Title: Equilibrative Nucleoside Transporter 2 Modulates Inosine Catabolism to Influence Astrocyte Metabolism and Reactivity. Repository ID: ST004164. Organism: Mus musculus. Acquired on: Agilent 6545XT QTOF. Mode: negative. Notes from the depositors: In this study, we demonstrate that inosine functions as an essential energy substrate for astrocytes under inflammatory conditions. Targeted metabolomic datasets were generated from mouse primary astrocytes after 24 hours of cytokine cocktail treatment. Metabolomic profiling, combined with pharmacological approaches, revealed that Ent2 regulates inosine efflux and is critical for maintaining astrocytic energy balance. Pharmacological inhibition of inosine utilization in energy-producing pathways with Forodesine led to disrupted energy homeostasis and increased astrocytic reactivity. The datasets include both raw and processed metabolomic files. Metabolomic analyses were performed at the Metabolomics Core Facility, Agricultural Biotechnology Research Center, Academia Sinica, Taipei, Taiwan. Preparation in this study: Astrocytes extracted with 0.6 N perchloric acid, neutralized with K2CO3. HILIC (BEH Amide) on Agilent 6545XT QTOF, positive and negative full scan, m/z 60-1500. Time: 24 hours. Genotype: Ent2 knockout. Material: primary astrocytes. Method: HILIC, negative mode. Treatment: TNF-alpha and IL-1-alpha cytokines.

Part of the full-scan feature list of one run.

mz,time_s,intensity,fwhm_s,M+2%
77.0,109,4.8e2,37,-
137.0,110,6.5e3,2,-
93.0,111,1.6e4,3,7
198.0,111,3.6e3,4,-
137.0,112,8.3e3,1,-
135.0,112,3.2e3,2,-
237.0,112,9.2e2,2,-
233.0,112,8.4e2,2,-
165.0,112,5.4e2,11,-
258.9,112,2.8e3,2,-
200.0,112,1.4e3,5,-
166.0,112,1.1e3,2,-
257.9,112,7.6e2,4,-
199.0,113,1.3e3,3,-
181.0,113,5.0e2,7,-
97.0,114,1.7e3,12,-
199.0,124,8.0e2,4,-
258.9,126,3.4e3,4,-
257.9,126,6.9e2,5,-
232.9,126,5.2e2,6,-
97.0,126,4.9e2,2,-
203.0,126,4.5e2,2,-
227.1,126,1.3e3,2,-
94.9,126,9.7e2,9,-
130.9,126,4.9e2,3,-
83.0,127,1.4e4,7,-
85.0,127,4.0e3,7,-
92.9,127,1.7e3,9,-
146.0,127,9.8e2,3,-
98.9,127,2.1e5,34,-
100.9,127,5.2e4,33,-
118.0,128,6.1e2,6,-
67.0,129,6.4e2,7,-
257.9,129,4.4e2,23,-
219.0,129,4.3e2,5,-
134.9,130,4.2e2,6,-
175.1,130,3.8e2,5,-
157.0,131,9.7e2,8,-
100.0,131,5.0e2,8,-
164.1,132,9.5e2,6,-
267.1,132,4.8e2,14,-
71.0,133,4.0e2,5,-
115.0,134,4.6e3,5,-
203.1,134,3.7e2,6,-
187.0,134,2.4e4,5,-
186.0,134,4.5e3,5,-
146.0,134,8.8e2,5,-
89.0,135,9.5e3,6,-
114.0,135,1.4e3,5,-
355.1,140,7.7e2,11,-
260.1,141,4.5e3,5,-
159.1,141,1.6e3,5,-
216.1,141,2.1e3,5,-
329.1,141,3.8e2,3,-
218.1,143,1.6e3,5,-
173.0,144,4.8e2,25,-
65.0,144,4.8e2,4,-
130.1,145,2.3e3,16,-
141.0,145,5.6e2,8,-
59.0,145,4.5e2,9,-
154.9,145,4.2e2,7,-
72.0,147,1.1e3,3,-
134.1,149,6.6e2,5,-
451.0,149,3.8e2,2,-
214.0,149,5.4e4,4,23
197.0,149,1.5e3,6,-
345.2,149,1.1e3,3,-
117.0,149,9.9e2,4,-
199.0,149,4.2e2,5,-
236.0,150,3.8e2,8,-
65.0,150,4.6e2,8,-
151.0,152,4.4e3,4,-
328.0,152,2.2e3,3,-
219.0,152,9.0e2,3,-
148.0,152,7.1e2,2,-
334.1,152,4.6e2,3,-
93.0,153,7.7e3,2,-
137.0,153,3.7e3,2,-
212.0,153,2.2e3,3,-
144.0,153,3.9e2,2,-
237.1,154,4.4e3,2,-
128.0,154,3.0e4,3,-
146.0,154,1.1e3,3,-
82.0,154,6.2e2,2,-
84.0,154,4.3e2,3,-
98.0,154,4.1e2,3,-
165.0,157,1.1e3,22,-
77.0,162,1.5e3,49,-
124.0,163,4.0e4,12,-
249.0,163,1.4e3,9,-
121.0,164,3.9e3,35,-
146.0,165,9.9e2,39,-
190.0,168,4.8e2,40,-
271.0,170,1.8e3,12,-
124.0,173,4.4e4,6,-
352.1,173,2.2e3,2,-
141.0,173,3.8e2,4,-
206.0,173,4.1e2,5,-
180.1,175,6.8e2,8,-
173.0,175,3.8e2,8,-
116.1,177,1.0e3,14,-
67.0,178,3.9e2,6,-
271.0,178,1.5e3,13,-
237.1,180,9.8e2,5,-
128.0,182,1.2e4,5,-
249.0,183,2.9e3,4,-
124.0,183,1.1e5,6,2
80.0,183,4.3e4,5,4
146.0,184,5.0e2,5,-
77.0,187,1.9e3,69,-
157.0,188,3.8e2,7,-
201.0,189,1.3e3,14,-
173.0,189,4.3e2,11,-
249.0,190,1.6e3,70,-
181.1,190,9.4e2,8,-
217.0,191,1.8e3,14,-
187.1,192,6.4e2,5,-
173.0,194,1.0e3,9,-
154.9,194,6.9e2,9,-
135.0,195,6.7e2,11,-
95.0,196,6.6e2,46,-
119.0,197,3.4e3,2,-
114.1,197,1.3e3,12,-
294.9,198,1.2e3,3,-
115.0,198,1.1e3,5,-
394.9,198,7.1e2,3,-
141.0,198,2.6e3,4,-
392.9,198,2.2e3,3,-
159.0,198,5.4e2,6,-
742.8,198,3.9e2,2,-
490.9,199,1.3e3,5,-
492.9,199,4.3e2,4,-
744.8,199,6.0e3,1,-
408.9,199,3.3e3,9,-
506.9,199,3.0e3,7,-
588.8,199,2.7e3,8,-
310.9,199,2.5e3,8,-
688.8,199,2.0e3,11,-
590.8,199,1.1e3,9,-
410.9,199,8.0e2,10,-
312.9,199,5.4e2,10,-
788.8,199,4.2e2,20,-
686.8,200,4.3e3,9,-
508.9,200,9.8e2,7,-
606.9,200,7.7e2,11,-
604.9,200,1.8e3,8,-
883.8,200,5.1e2,16,-
784.8,201,3.2e3,17,-
786.8,201,1.9e3,13,-
982.7,201,2.1e3,15,29
884.8,201,1.5e3,18,-
1078.7,202,1.1e3,19,-
1080.7,202,9.7e2,18,-
886.8,202,4.3e2,20,-
882.8,202,2.4e3,19,-
980.7,203,2.6e3,20,-
1178.7,203,5.9e2,17,-
61.0,204,5.1e2,31,-
1176.7,204,6.2e2,17,-
981.7,204,5.9e2,17,-
646.9,205,4.7e4,22,-
59.0,206,1.7e5,33,-
356.9,206,6.6e2,26,-
746.8,207,1.2e4,21,-
990.8,207,4.3e2,13,-
942.8,208,3.9e3,20,-
157.0,208,3.8e5,28,4
744.9,208,3.0e4,21,-
257.0,208,2.4e3,26,-
1276.7,208,3.7e2,19,-
255.0,209,2.3e4,26,-
842.8,209,1.6e4,20,-
648.9,209,1.4e4,22,-
352.9,209,9.8e4,25,-
745.9,210,2.5e3,21,-
355.9,210,8.4e2,25,-
846.8,210,1.2e3,21,-
1041.8,210,5.6e2,19,-
550.9,211,1.1e4,24,-
844.8,211,7.4e3,20,-
452.9,211,1.8e4,24,-
450.9,212,9.4e4,24,-
748.8,212,1.5e3,23,-
944.8,212,9.3e2,21,-
943.8,212,6.4e2,22,-
1139.8,212,3.9e2,16,-
940.8,213,6.6e3,20,-
454.9,213,1.3e3,25,-
1038.8,213,2.6e3,20,-
650.9,213,1.6e3,23,-
845.8,213,1.0e3,20,-
1186.7,213,4.4e2,14,-
1040.8,214,2.0e3,19,-
354.9,214,1.3e4,25,-
549.9,214,2.8e3,25,-
1236.7,214,8.5e2,18,-
118.1,214,4.4e2,4,-
843.8,215,1.7e3,22,-
256.0,215,1.1e3,26,-
1138.8,215,9.2e2,19,-
